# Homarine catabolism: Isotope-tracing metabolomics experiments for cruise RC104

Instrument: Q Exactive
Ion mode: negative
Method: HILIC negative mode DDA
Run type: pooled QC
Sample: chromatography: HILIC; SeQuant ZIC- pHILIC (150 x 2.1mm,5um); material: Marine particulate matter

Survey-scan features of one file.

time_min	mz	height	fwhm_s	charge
2.54	89.0132	2.0e4	21	-
2.54	136.8906	2.0e4	31	-
2.54	216.0882	1.9e4	34	-
2.54	212.2382	1.7e4	22	-
2.56	99.9245	8.7e4	21	-
2.56	98.9544	8.0e4	20	-
2.56	136.0505	6.9e4	36	-
2.56	76.9867	2.8e4	28	-
2.56	103.9976	2.0e4	19	-
2.56	108.4220	1.3e4	11	-
2.58	109.0094	5.8e4	25	-
2.58	157.0510	5.0e4	15	-
2.58	138.0661	4.4e4	38	-
2.58	162.0663	3.6e4	17	-
2.58	146.0712	3.2e4	17	-
2.58	178.9021	2.1e4	20	-
2.58	195.9051	2.1e4	21	-
2.58	75.9933	2.1e4	58	-
2.58	158.0714	1.8e4	13	-
2.58	161.0822	1.8e4	44	-
2.58	124.0004	1.7e4	11	-
2.58	69.0081	1.7e4	28	-
2.58	150.0298	1.4e4	45	-
2.58	84.0442	1.4e4	55	-
2.58	162.9019	1.4e4	30	-
2.58	164.0819	1.3e4	16	-
2.61	212.0167	4.5e4	38	-
2.61	144.0557	3.2e4	14	-
2.61	94.0285	2.7e4	29	-
2.61	149.0458	2.7e4	19	-
2.61	133.0396	2.4e4	19	-
2.61	108.0384	2.0e4	22	-
2.61	84.0271	1.9e4	25	-
2.61	133.0589	1.8e4	53	-
2.61	119.0238	1.6e4	26	-
2.61	174.0663	1.5e4	11	-
2.61	94.0033	1.3e4	20	-
2.61	151.0615	1.3e4	18	-
2.63	228.0694	1.6e4	78	-
2.63	132.9832	1.6e4	16	-
2.65	212.8765	1.4e4	14	-
2.65	139.0502	1.4e4	20	-
2.67	156.0556	1.5e4	61	-
2.67	162.8925	1.3e4	19	-
2.72	211.2785	5.0e4	8	-
2.72	108.0191	2.3e4	42	-
2.72	212.0252	2.1e4	51	-
2.74	61.0364	2.0e4	18	-
2.74	272.0183	1.5e4	19	-
2.74	90.9322	1.5e4	8	-
2.74	189.0172	1.2e4	29	-
2.76	156.9954	1.8e4	24	-
2.76	211.7865	1.3e4	13	-
2.78	61.1150	9.4e4	21	-
2.80	138.9404	1.3e4	27	-
2.82	61.0011	7.2e4	11	-
2.82	122.0317	2.3e4	29	-
2.82	156.9421	1.6e4	70	-
2.84	133.0858	2.2e4	22	-
2.84	337.3303	1.6e4	20	-
2.87	212.1315	3.8e4	33	-
2.87	241.0828	1.5e4	15	-
2.87	95.9844	1.3e4	72	-
2.89	113.0231	4.1e4	32	-
2.89	119.0602	2.3e4	21	-
2.89	236.1244	1.8e4	63	-
2.89	200.0933	1.3e4	24	-
2.89	117.0187	1.2e4	18	-
2.92	162.9591	6.4e4	166	-
2.92	125.8984	1.3e4	57	-
2.94	152.9853	3.6e4	37	-
2.96	173.0824	2.8e4	12	-
2.96	165.0771	2.7e4	11	-
2.96	135.0666	2.5e4	12	-
2.96	107.0367	2.1e4	41	-
2.96	146.0349	1.7e4	30	-
2.96	210.0776	1.7e4	11	-
2.96	164.0455	1.6e4	23	-
2.96	152.0455	1.3e4	31	-
2.96	166.0611	1.3e4	18	-
2.98	61.1147	4.9e4	11	-
2.98	95.0238	4.8e4	59	-
2.98	61.0165	3.9e4	24	-
2.98	216.0883	1.4e4	10	-
3.00	144.9744	3.8e4	120	-
3.00	117.0545	1.9e4	67	-
3.00	159.1017	1.3e4	22	-
3.02	158.0714	1.5e4	32	-
3.02	92.0322	1.3e4	25	-
3.02	157.0107	1.3e4	22	-
3.05	127.0025	2.4e4	29	-
3.07	61.0004	9.0e4	12	-
3.07	212.8765	1.2e4	15	-
3.09	131.0351	6.0e4	15	-
3.09	157.0509	5.2e4	13	-
3.09	186.0777	4.6e4	23	-
3.09	172.0619	2.9e4	9	-
3.09	116.0242	2.1e4	10	-
3.09	133.0396	1.7e4	33	-
3.09	117.0193	1.5e4	11	-
3.09	337.3305	1.4e4	7	-
3.09	183.0668	1.3e4	10	-
3.12	118.0398	6.4e4	9	-
3.12	159.0666	5.2e4	15	-
3.12	90.0084	2.7e4	13	-
3.12	149.0458	2.7e4	22	-
3.12	185.0822	1.6e4	21	-
3.12	174.0776	1.2e4	23	-
3.14	265.1290	3.1e4	19	-
3.14	118.9408	2.0e4	12	-
3.16	244.9054	2.1e4	68	-
3.16	126.9860	1.3e4	11	-
3.20	182.0120	1.6e4	27	-
3.22	94.9641	1.3e4	51	-
3.22	212.0256	1.3e4	21	-
3.25	108.0190	3.5e4	10	-
3.25	76.9867	3.0e4	18	-
3.25	110.0428	1.7e4	12	-
3.25	104.0241	1.4e4	21	-
3.27	277.1444	1.3e4	12	-
3.29	135.0552	2.0e4	33	-
3.29	162.0775	1.6e4	23	-
3.31	145.0508	9.5e4	13	-
3.31	61.1149	8.7e4	23	-
3.31	121.0507	6.3e4	12	-
3.31	211.2787	5.1e4	9	-
3.31	131.0351	4.9e4	12	-
3.31	171.0667	3.2e4	9	-
3.31	98.0347	1.7e4	49	-
3.31	184.0620	1.2e4	30	-
3.33	61.0164	7.0e4	5	-
3.33	201.1239	3.1e4	29	-
3.33	212.2362	2.3e4	28	-
3.33	190.0725	1.7e4	35	-
3.38	141.0002	7.7e4	61	-
3.38	211.7863	1.3e4	63	-
3.40	107.9329	1.5e4	98	-
3.42	61.0167	5.4e4	6	-
3.42	235.9532	1.2e4	18	-
3.44	212.1312	4.3e4	49	-
3.46	211.2790	5.0e4	10	-
3.46	196.9099	3.4e4	25	-
3.46	61.0166	3.3e4	9	-
3.46	125.8987	1.7e4	46	-
3.46	156.9954	1.3e4	39	-
3.48	145.0509	9.4e4	4	-
3.48	133.0508	6.2e4	5	-
3.48	147.0665	4.2e4	7	-
3.48	93.0081	3.6e4	37	-
3.48	162.0663	3.3e4	21	-
3.48	113.0344	2.6e4	11	-
3.48	165.0772	1.9e4	14	-
3.48	127.0501	1.8e4	48	-
3.48	116.0242	1.7e4	27	-
3.48	132.0192	1.7e4	13	-
3.48	202.0733	1.6e4	21	-
3.48	152.0454	1.5e4	10	-
3.48	84.0271	1.4e4	33	-
3.48	140.0454	1.3e4	43	-
3.50	118.9257	1.2e4	14	-
3.53	133.9905	8.8e4	25	-
3.53	212.1229	1.6e4	120	-
3.53	101.0343	1.3e4	22	-
3.55	61.9981	2.7e4	17	-
3.55	61.0364	1.9e4	38	-
3.55	61.0140	1.6e4	33	-
3.57	147.0664	2.5e4	6	-
3.57	156.0557	1.5e4	58	-
3.57	212.0252	1.4e4	83	-
3.57	109.0282	1.3e4	12	-
3.59	188.0920	1.4e4	29	-
3.59	312.9014	1.4e4	10	-
3.59	126.9038	1.4e4	34	-
3.61	117.9274	4.7e4	61	-
3.61	131.0351	3.3e4	5	-
3.61	132.8667	2.0e4	17	-
3.61	139.0502	1.5e4	17	-
3.61	154.9464	1.4e4	17	-
3.61	128.0341	1.3e4	17	-
3.61	61.0033	1.3e4	71	-
3.63	119.0238	1.5e4	42	-
3.66	212.1323	3.8e4	13	-
3.66	153.0182	1.6e4	18	-
3.66	337.3303	1.5e4	29	-
3.68	212.0186	3.3e4	17	-
3.68	143.0339	1.7e4	42	-
3.73	272.0185	1.5e4	28	-
3.73	182.9305	1.3e4	30	-
3.75	141.0003	7.5e4	20	-
3.75	61.0361	4.0e4	8	-
3.77	61.0167	6.5e4	12	-
3.77	211.2787	5.4e4	12	-
3.77	228.0694	2.0e4	75	-
3.79	136.9902	4.8e4	20	-
3.81	130.0399	4.9e4	16	-
3.81	147.0666	3.3e4	7	-
3.81	198.0779	2.4e4	15	-
3.81	178.0171	1.5e4	23	-
3.83	133.0508	3.6e4	11	-
3.83	131.0351	3.5e4	11	-
